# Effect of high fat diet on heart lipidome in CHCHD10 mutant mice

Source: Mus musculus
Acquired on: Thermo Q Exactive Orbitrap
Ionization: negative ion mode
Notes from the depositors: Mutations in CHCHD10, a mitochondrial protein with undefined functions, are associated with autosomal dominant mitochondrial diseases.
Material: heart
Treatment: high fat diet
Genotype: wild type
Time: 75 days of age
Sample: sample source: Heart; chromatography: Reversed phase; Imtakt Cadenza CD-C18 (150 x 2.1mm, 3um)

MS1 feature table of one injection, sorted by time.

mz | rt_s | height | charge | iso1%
504.274 | 345 | 1.2e5 | 1 | 29
337.206 | 345 | 1.1e5 | - | -
321.243 | 345 | 8.0e4 | - | -
594.264 | 345 | 7.9e4 | - | -
960.560 | 347 | 1.1e5 | - | -
250.145 | 347 | 9.2e4 | - | -
982.541 | 347 | 8.8e4 | 1 | 61
1052.622 | 347 | 8.6e4 | 1 | 64
560.302 | 347 | 6.5e4 | - | -
307.195 | 347 | 5.5e4 | - | -
568.250 | 348 | 2.8e5 | 1 | 33
967.554 | 348 | 2.1e5 | 1 | 42
593.304 | 348 | 2.0e5 | 1 | 30
279.233 | 348 | 1.7e5 | 1 | 24
603.232 | 348 | 1.3e5 | 1 | 24
613.231 | 348 | 1.3e5 | 1 | 23
567.233 | 348 | 1.0e5 | - | -
541.232 | 348 | 9.2e4 | 1 | 24
989.535 | 348 | 8.2e4 | - | -
583.197 | 348 | 8.0e4 | 1 | 15
581.251 | 348 | 7.9e4 | - | -
582.190 | 348 | 7.6e4 | - | -
1002.608 | 348 | 7.4e4 | - | -
438.263 | 348 | 7.1e4 | - | -
468.333 | 348 | 6.6e4 | 1 | 38
681.219 | 348 | 6.0e4 | - | -
578.196 | 348 | 5.9e4 | - | -
417.211 | 348 | 5.5e4 | - | -
552.331 | 349 | 3.0e5 | 1 | 26
619.248 | 349 | 2.1e5 | 1 | 41
635.222 | 349 | 7.2e4 | - | -
687.236 | 349 | 5.6e4 | 1 | 45
388.253 | 350 | 6.4e5 | 1 | 25
565.309 | 350 | 1.3e5 | - | -
235.926 | 350 | 5.5e4 | - | -
473.230 | 350 | 5.5e4 | - | -
592.328 | 351 | 3.3e5 | 1 | 29
546.286 | 351 | 2.1e5 | 1 | 31
1010.574 | 351 | 8.1e4 | 1 | 64
1032.557 | 351 | 5.7e4 | - | -
243.197 | 352 | 5.7e5 | 1 | 13
502.295 | 352 | 4.7e5 | 1 | 30
255.233 | 352 | 1.6e5 | - | -
610.256 | 352 | 1.3e5 | - | -
724.239 | 352 | 7.7e4 | 1 | 36
444.333 | 352 | 7.5e4 | 1 | 36
679.262 | 352 | 7.3e4 | - | -
311.183 | 352 | 7.3e4 | - | -
671.217 | 352 | 6.6e4 | 1 | 52
534.285 | 352 | 5.4e4 | - | -
611.273 | 354 | 3.4e5 | 1 | 24
662.270 | 354 | 2.2e5 | 1 | 36
624.271 | 354 | 1.7e5 | 1 | 25
656.253 | 354 | 1.4e5 | 1 | 50
646.253 | 354 | 1.2e5 | 1 | 30
1053.595 | 354 | 1.0e5 | 1 | 77
1075.577 | 354 | 8.2e4 | 1 | 51
584.254 | 354 | 8.2e4 | - | -
730.258 | 354 | 7.5e4 | 1 | 34
678.243 | 354 | 7.0e4 | - | -
519.266 | 354 | 5.6e4 | - | -
1021.628 | 355 | 1.6e5 | 1 | 49
555.347 | 355 | 1.3e5 | 1 | 29
548.336 | 355 | 6.6e4 | - | -
608.319 | 356 | 6.3e5 | 1 | 31
480.310 | 356 | 2.9e5 | 1 | 26
530.302 | 356 | 1.7e5 | - | -
1035.664 | 356 | 5.9e4 | 1 | 70
676.306 | 357 | 1.7e5 | 1 | 33
592.303 | 357 | 1.6e5 | - | -
558.325 | 357 | 1.1e5 | 1 | 28
624.293 | 357 | 1.0e5 | - | -
670.289 | 357 | 7.6e4 | 1 | 31
660.290 | 357 | 6.9e4 | 1 | 34
381.232 | 357 | 6.4e4 | - | -
473.283 | 358 | 2.8e5 | 1 | 33
293.212 | 358 | 7.4e4 | - | -
598.289 | 358 | 5.9e4 | - | -
522.286 | 360 | 2.3e5 | 1 | 25
464.278 | 360 | 1.3e5 | 1 | 28
495.267 | 360 | 9.4e4 | 1 | 26
623.165 | 360 | 8.2e4 | 1 | 42
281.249 | 361 | 3.9e5 | 1 | 20
684.350 | 361 | 2.3e5 | 1 | 40
470.349 | 361 | 2.1e5 | 1 | 35
633.353 | 361 | 1.1e5 | - | -
752.338 | 361 | 6.7e4 | - | -
668.334 | 361 | 6.5e4 | 1 | 39
409.236 | 362 | 1.3e5 | 1 | 28
538.336 | 362 | 9.6e4 | 1 | 32
618.343 | 362 | 7.4e4 | - | -
554.288 | 363 | 1.3e5 | 1 | 42
299.259 | 364 | 2.7e5 | 1 | 18
488.359 | 364 | 2.5e5 | 1 | 35
718.295 | 364 | 1.2e5 | - | -
585.304 | 364 | 1.1e5 | 1 | 36
1047.643 | 364 | 9.6e4 | 1 | 71
719.312 | 364 | 9.4e4 | - | -
770.309 | 364 | 8.4e4 | - | -
590.380 | 364 | 7.9e4 | - | -
556.317 | 365 | 4.7e5 | - | -
1087.694 | 365 | 4.3e5 | 1 | 73
618.318 | 365 | 4.2e5 | - | -
702.321 | 365 | 4.0e5 | 1 | 41
651.326 | 365 | 2.2e5 | 1 | 29
650.308 | 365 | 2.2e5 | - | -
696.305 | 365 | 2.2e5 | 1 | 38
1155.682 | 365 | 2.0e5 | - | -
686.305 | 365 | 1.4e5 | 1 | 40
572.384 | 365 | 1.2e5 | - | -
711.269 | 365 | 1.1e5 | - | -
712.276 | 365 | 1.0e5 | - | -
714.277 | 365 | 1.0e5 | - | -
764.292 | 365 | 9.0e4 | 1 | 43
610.374 | 365 | 7.6e4 | - | -
754.292 | 365 | 6.3e4 | - | -
780.265 | 365 | 6.1e4 | - | -
1078.668 | 367 | 2.0e5 | - | -
693.295 | 367 | 7.4e4 | - | -
1022.630 | 367 | 6.5e4 | - | -
1129.666 | 368 | 4.0e5 | 1 | 63
572.300 | 368 | 1.4e5 | - | -
1197.654 | 368 | 1.1e5 | - | -
1146.654 | 368 | 9.8e4 | - | -
435.251 | 368 | 7.4e4 | - | -
277.122 | 368 | 6.8e4 | - | -
685.254 | 369 | 3.6e5 | - | -
1557.011 | 369 | 3.0e5 | 1 | 81
677.310 | 369 | 2.0e5 | - | -
753.242 | 369 | 1.5e5 | - | -
694.994 | 369 | 1.4e5 | - | -
628.347 | 369 | 1.3e5 | - | -
619.340 | 369 | 1.2e5 | - | -
509.306 | 369 | 1.0e5 | - | -
271.228 | 369 | 8.5e4 | - | -
532.298 | 370 | 5.1e5 | 1 | 27
1465.969 | 370 | 4.0e5 | - | -
1171.639 | 370 | 3.8e5 | 1 | 77
1598.979 | 370 | 3.1e5 | 1 | 67
1087.635 | 370 | 3.0e5 | 1 | 56
1165.620 | 370 | 2.8e5 | 1 | 51
1119.626 | 370 | 2.8e5 | 1 | 105
692.280 | 370 | 2.1e5 | - | -
555.311 | 370 | 2.0e5 | - | -
693.997 | 370 | 1.9e5 | - | -
1079.671 | 370 | 1.3e5 | - | -
834.532 | 370 | 1.1e5 | - | -
699.305 | 370 | 9.8e4 | - | -
545.282 | 370 | 9.8e4 | - | -
481.258 | 370 | 5.5e4 | - | -
1052.653 | 371 | 6.9e5 | 1 | 57
670.289 | 371 | 5.5e5 | 1 | 32
1025.634 | 371 | 3.9e5 | 1 | 49
584.359 | 371 | 2.2e5 | 1 | 22
1547.984 | 371 | 1.8e5 | 1 | 89
727.264 | 371 | 1.6e5 | 1 | 48
1520.967 | 371 | 1.5e5 | - | -
640.256 | 371 | 1.4e5 | - | -
584.320 | 371 | 1.3e5 | - | -
1187.612 | 371 | 1.1e5 | 1 | 113
676.305 | 372 | 6.3e5 | - | -
540.297 | 372 | 6.2e5 | 1 | 29
624.291 | 372 | 6.1e5 | - | -
325.275 | 372 | 5.7e5 | - | -
686.260 | 372 | 3.0e5 | - | -
688.261 | 372 | 2.9e5 | 1 | 33
540.662 | 372 | 2.0e5 | - | -
523.305 | 372 | 1.6e5 | - | -
307.264 | 372 | 1.5e5 | - | -
1023.641 | 372 | 1.5e5 | - | -
1093.621 | 372 | 1.4e5 | 1 | 65
681.410 | 372 | 1.2e5 | - | -
1134.582 | 372 | 1.2e5 | 1 | 112
255.233 | 372 | 1.2e5 | - | -
1155.622 | 372 | 1.2e5 | - | -
1239.621 | 372 | 9.6e4 | - | -
820.517 | 372 | 8.7e4 | - | -
407.220 | 372 | 8.2e4 | - | -
681.259 | 372 | 7.9e4 | - | -
627.365 | 372 | 7.2e4 | - | -
625.310 | 374 | 3.1e5 | 1 | 35
660.290 | 374 | 2.4e5 | 1 | 33
598.288 | 374 | 2.1e5 | - | -
738.277 | 374 | 1.9e5 | - | -
654.311 | 374 | 1.3e5 | - | -
744.293 | 374 | 1.3e5 | - | -
496.364 | 374 | 1.1e5 | - | -
354.190 | 375 | 9.9e4 | - | -
309.171 | 375 | 7.2e4 | - | -
1136.710 | 376 | 3.5e5 | 1 | 62
1085.714 | 376 | 1.8e5 | 1 | 53
337.199 | 376 | 1.2e5 | - | -
326.278 | 376 | 9.5e4 | - | -
1058.695 | 376 | 8.4e4 | - | -
615.350 | 376 | 5.8e4 | - | -
514.374 | 377 | 6.8e5 | 1 | 24
657.352 | 377 | 2.6e5 | - | -
703.350 | 377 | 2.0e5 | 1 | 18
1169.768 | 377 | 1.8e5 | 1 | 72
631.349 | 377 | 9.7e4 | - | -
639.344 | 377 | 9.4e4 | - | -
1153.696 | 377 | 8.8e4 | - | -
718.315 | 377 | 8.0e4 | - | -
1120.693 | 377 | 7.2e4 | - | -
288.292 | 377 | 7.0e4 | - | -
666.273 | 377 | 5.8e4 | - | -
1101.782 | 378 | 6.6e5 | 1 | 53
563.362 | 378 | 5.7e5 | 1 | 24
484.331 | 378 | 4.4e5 | - | -
692.996 | 378 | 3.6e5 | - | -
709.365 | 378 | 2.8e5 | 1 | 36
553.325 | 378 | 2.6e5 | - | -
1013.730 | 378 | 2.3e5 | 1 | 55
640.371 | 378 | 1.4e5 | - | -
658.370 | 378 | 1.2e5 | - | -
693.348 | 378 | 1.2e5 | - | -
719.317 | 378 | 1.2e5 | - | -
721.320 | 378 | 1.1e5 | - | -
571.377 | 378 | 9.2e4 | - | -
1114.654 | 378 | 9.0e4 | - | -
617.416 | 378 | 7.6e4 | - | -
556.318 | 379 | 5.5e5 | - | -
618.318 | 379 | 4.5e5 | - | -
625.362 | 379 | 3.7e5 | 1 | 35
1162.726 | 379 | 3.2e5 | 1 | 70
1006.686 | 379 | 3.2e5 | 1 | 55
1155.683 | 379 | 2.7e5 | 1 | 61
497.288 | 379 | 2.1e5 | - | -
521.283 | 379 | 2.0e5 | 1 | 16
650.307 | 379 | 2.0e5 | - | -
599.298 | 379 | 1.9e5 | - | -
691.000 | 379 | 1.8e5 | - | -
1111.729 | 379 | 1.6e5 | - | -
1093.733 | 379 | 1.0e5 | - | -
714.277 | 379 | 1.0e5 | - | -
1100.775 | 379 | 9.9e4 | - | -
764.291 | 379 | 9.3e4 | - | -
712.276 | 379 | 8.4e4 | - | -
1074.672 | 379 | 8.3e4 | - | -
610.373 | 379 | 6.8e4 | - | -
589.374 | 379 | 6.6e4 | - | -
1147.713 | 379 | 5.8e4 | - | -
463.283 | 379 | 5.8e4 | - | -
771.336 | 379 | 5.6e4 | - | -
548.302 | 380 | 4.0e5 | 1 | 30
702.321 | 380 | 3.5e5 | 1 | 26
696.304 | 380 | 2.0e5 | 1 | 56
610.337 | 380 | 1.9e5 | - | -
483.290 | 380 | 1.9e5 | - | -
651.325 | 380 | 1.7e5 | - | -
597.283 | 380 | 1.7e5 | - | -
999.642 | 380 | 1.3e5 | - | -
686.304 | 380 | 1.2e5 | - | -
711.271 | 380 | 9.9e4 | - | -
281.248 | 380 | 9.3e4 | - | -
609.351 | 380 | 8.8e4 | - | -
1113.709 | 380 | 8.1e4 | - | -
1084.709 | 380 | 7.8e4 | - | -
680.326 | 380 | 6.0e4 | - | -
980.670 | 382 | 5.9e5 | 1 | 61
1041.614 | 382 | 2.5e5 | 1 | 52
519.266 | 382 | 2.0e5 | - | -
1048.656 | 382 | 1.5e5 | 1 | 75
529.296 | 382 | 1.3e5 | - | -
936.575 | 382 | 1.2e5 | - | -
660.350 | 382 | 8.9e4 | - | -
718.294 | 382 | 8.1e4 | - | -
650.949 | 382 | 6.6e4 | - | -
242.176 | 382 | 5.7e4 | - | -
947.611 | 383 | 3.0e5 | 1 | 58
255.232 | 383 | 1.1e5 | - | -
1109.601 | 383 | 1.0e5 | - | -
1058.603 | 383 | 7.5e4 | 1 | 70
515.274 | 383 | 5.9e4 | - | -
665.361 | 384 | 6.8e5 | 1 | 38
537.257 | 384 | 5.7e5 | 1 | 25
905.564 | 384 | 5.2e5 | 1 | 56
582.236 | 384 | 2.1e5 | 1 | 24
536.239 | 384 | 1.7e5 | - | -
347.040 | 384 | 1.4e5 | - | -
510.237 | 384 | 1.4e5 | - | -
552.203 | 384 | 1.2e5 | - | -
593.207 | 384 | 1.0e5 | - | -
1015.599 | 384 | 8.9e4 | 1 | 42
597.201 | 384 | 8.2e4 | - | -
770.309 | 384 | 6.4e4 | - | -
995.533 | 384 | 5.8e4 | - | -
588.253 | 385 | 3.4e5 | 1 | 30
927.546 | 385 | 2.7e5 | 1 | 35
550.256 | 385 | 2.5e5 | 1 | 31
572.237 | 385 | 1.8e5 | - | -
687.307 | 385 | 1.3e5 | 1 | 36
650.224 | 385 | 1.0e5 | - | -
1072.605 | 385 | 1.0e5 | 1 | 46
656.241 | 385 | 8.7e4 | 1 | 22
604.228 | 385 | 8.2e4 | - | -
553.230 | 385 | 7.1e4 | - | -
605.244 | 385 | 6.2e4 | - | -
363.215 | 386 | 9.0e4 | - | -
409.307 | 386 | 7.2e4 | - | -
558.325 | 386 | 7.1e4 | - | -
380.205 | 386 | 6.0e4 | - | -
319.228 | 387 | 7.4e4 | - | -
976.403 | 387 | 7.0e4 | 1 | 69
220.147 | 387 | 6.0e4 | - | -
938.624 | 389 | 4.4e5 | 1 | 43
393.241 | 389 | 2.5e5 | 1 | 16
960.605 | 389 | 1.8e5 | 1 | 64
638.303 | 389 | 1.1e5 | - | -
1105.664 | 389 | 7.1e4 | - | -
673.283 | 389 | 7.0e4 | - | -
582.340 | 389 | 5.9e4 | - | -
570.316 | 390 | 7.5e5 | 1 | 32
621.312 | 390 | 4.9e5 | 1 | 32
574.317 | 390 | 3.8e5 | 1 | 29
615.296 | 390 | 2.8e5 | 1 | 34
569.298 | 390 | 2.5e5 | - | -
605.296 | 390 | 2.2e5 | 1 | 24
531.347 | 390 | 1.9e5 | - | -
543.296 | 390 | 1.9e5 | 1 | 27
689.300 | 390 | 1.3e5 | - | -
630.262 | 390 | 1.2e5 | - | -
637.287 | 390 | 1.1e5 | - | -
552.319 | 390 | 9.8e4 | - | -
1074.673 | 390 | 9.2e4 | 1 | 50
1009.640 | 390 | 8.1e4 | - | -
953.562 | 390 | 8.0e4 | - | -
548.334 | 390 | 6.7e4 | - | -
692.318 | 390 | 6.7e4 | - | -
633.268 | 390 | 6.3e4 | - | -
568.263 | 390 | 5.6e4 | - | -
993.665 | 391 | 5.2e5 | 1 | 48
447.092 | 391 | 5.1e5 | 1 | 30
583.315 | 391 | 4.5e5 | 1 | 24
401.086 | 391 | 3.8e5 | 1 | 24
1006.686 | 391 | 3.5e5 | 1 | 58
489.277 | 391 | 2.5e5 | 1 | 28
931.580 | 391 | 2.4e5 | 1 | 60
970.677 | 391 | 2.1e5 | - | -
585.262 | 391 | 1.7e5 | 1 | 16
1054.608 | 391 | 1.5e5 | 1 | 49
329.047 | 391 | 1.4e5 | - | -
297.153 | 391 | 1.3e5 | - | -
1472.963 | 391 | 1.3e5 | 1 | 74
1061.651 | 391 | 1.1e5 | - | -
1084.599 | 391 | 1.0e5 | - | -
586.290 | 391 | 9.9e4 | - | -
584.358 | 391 | 9.9e4 | - | -
992.657 | 391 | 9.3e4 | - | -
985.615 | 391 | 9.3e4 | - | -
1017.551 | 391 | 9.3e4 | - | -
483.325 | 391 | 9.2e4 | - | -
511.321 | 391 | 5.5e4 | - | -
608.252 | 392 | 3.0e5 | 1 | 24
626.265 | 392 | 2.1e5 | - | -
999.642 | 392 | 2.1e5 | 1 | 59
963.632 | 392 | 1.6e5 | - | -
536.253 | 392 | 1.6e5 | - | -
1002.594 | 392 | 1.4e5 | - | -
578.219 | 392 | 1.2e5 | 1 | 50
1071.599 | 392 | 1.1e5 | - | -
288.292 | 392 | 9.8e4 | - | -
345.243 | 392 | 8.3e4 | - | -
670.321 | 392 | 8.1e4 | - | -
478.018 | 392 | 7.5e4 | - | -
677.365 | 392 | 7.4e4 | - | -
979.577 | 393 | 6.0e5 | 1 | 42
504.309 | 393 | 4.7e5 | 1 | 22
614.269 | 393 | 4.5e5 | 1 | 30
576.271 | 393 | 4.3e5 | 1 | 26
619.222 | 393 | 1.9e5 | 1 | 53
281.248 | 393 | 1.6e5 | - | -
623.215 | 393 | 1.5e5 | - | -
1047.565 | 393 | 1.1e5 | - | -
579.246 | 393 | 9.0e4 | - | -
478.566 | 393 | 6.6e4 | - | -
1064.553 | 393 | 6.5e4 | - | -
542.263 | 393 | 5.9e4 | - | -
572.299 | 393 | 5.6e4 | - | -
265.148 | 393 | 5.5e4 | - | -
541.291 | 393 | 5.5e4 | - | -
676.239 | 394 | 1.3e5 | 1 | 37
1466.972 | 394 | 1.2e5 | - | -
995.550 | 394 | 8.9e4 | - | -
630.242 | 394 | 8.5e4 | - | -
464.315 | 396 | 3.1e5 | 1 | 28
562.255 | 396 | 2.7e5 | - | -
231.932 | 396 | 2.6e5 | - | -
1078.616 | 396 | 2.3e5 | 1 | 51
957.635 | 396 | 2.1e5 | 1 | 66
598.253 | 396 | 1.9e5 | 1 | 56
683.283 | 396 | 1.4e5 | - | -
682.256 | 396 | 1.3e5 | - | -
631.261 | 396 | 1.1e5 | - | -
691.376 | 396 | 6.2e4 | - | -
695.994 | 396 | 5.6e4 | - | -
592.274 | 396 | 5.5e4 | - | -
594.344 | 397 | 4.5e5 | 1 | 35
1100.603 | 397 | 3.6e5 | 1 | 63
592.324 | 397 | 3.5e5 | 1 | 33
